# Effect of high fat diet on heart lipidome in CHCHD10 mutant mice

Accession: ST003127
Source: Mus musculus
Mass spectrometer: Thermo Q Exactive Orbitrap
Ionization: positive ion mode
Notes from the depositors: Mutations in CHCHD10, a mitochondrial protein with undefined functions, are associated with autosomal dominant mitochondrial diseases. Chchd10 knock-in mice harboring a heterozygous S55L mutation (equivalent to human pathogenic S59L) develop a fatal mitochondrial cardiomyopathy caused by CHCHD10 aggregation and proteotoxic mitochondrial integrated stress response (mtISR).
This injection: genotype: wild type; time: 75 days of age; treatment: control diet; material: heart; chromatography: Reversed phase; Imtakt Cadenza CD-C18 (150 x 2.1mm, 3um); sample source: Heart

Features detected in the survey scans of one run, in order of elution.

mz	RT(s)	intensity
520.332	123	8.8e5
443.082	123	8.5e5
365.156	124	1.7e6
344.227	124	1.1e6
321.130	124	1.1e6
302.196	124	8.4e5
300.201	124	5.5e5
371.227	124	4.0e5
260.185	126	1.1e6
277.104	126	6.6e5
283.174	126	3.5e5
304.211	127	5.1e6
298.096	127	6.6e5
258.073	127	5.9e5
361.138	127	5.3e5
301.119	129	3.3e5
359.103	130	2.0e6
317.093	130	1.0e6
286.201	132	4.9e5
602.374	132	4.4e5
330.227	133	8.5e5
558.348	133	4.5e5
310.201	134	1.3e6
533.325	134	4.9e5
514.321	134	4.2e5
470.295	134	3.4e5
462.266	134	3.1e5
288.216	137	5.4e5
615.403	137	3.3e5
332.242	140	5.8e6
399.144	146	6.7e5
358.258	152	2.3e6
314.232	153	4.3e5
282.146	154	1.5e6
266.172	154	3.8e5
287.215	157	6.7e5
316.248	162	1.1e6
384.274	166	1.4e6
266.151	175	7.5e5
342.264	176	7.1e5
368.279	176	5.4e5
388.306	180	3.8e5
453.368	184	1.0e6
509.335	184	4.9e5
583.254	191	7.8e5
368.279	195	1.1e6
394.268	196	1.7e6
852.630	196	5.7e5
491.394	196	5.6e5
449.348	197	5.3e6
768.536	197	2.6e6
751.510	197	9.8e5
327.007	198	9.7e5
506.414	198	4.1e5
329.004	199	8.1e5
414.214	199	7.6e5
435.332	199	5.9e5
376.290	199	5.5e5
419.301	199	4.9e5
505.410	201	3.6e5
412.305	204	3.3e6
583.254	211	2.4e6
343.295	213	6.3e5
302.214	216	5.3e5
437.373	216	3.7e5
288.253	221	1.5e6
387.192	225	1.8e6
432.250	226	7.8e5
425.148	226	5.8e5
370.295	233	6.1e6
438.321	233	3.1e5
430.274	238	2.0e6
392.254	248	1.4e6
493.374	248	1.0e6
396.310	249	4.0e6
645.303	254	3.5e5
583.254	256	8.7e5
385.273	256	5.5e5
570.282	258	3.5e6
478.321	258	1.6e6
566.324	258	1.1e6
592.264	258	4.9e5
542.323	264	6.3e5
440.336	265	2.6e6
621.302	267	5.5e6
643.284	267	2.6e6
603.292	267	2.0e6
638.329	267	1.2e6
464.336	267	8.4e5
659.254	267	6.5e5
665.266	267	6.3e5
280.263	268	6.7e5
298.273	268	4.6e5
437.373	269	1.3e6
546.282	269	3.5e5
597.303	273	5.4e5
337.273	274	8.7e5
619.285	274	3.2e5
385.273	276	3.1e5
490.352	277	9.0e5
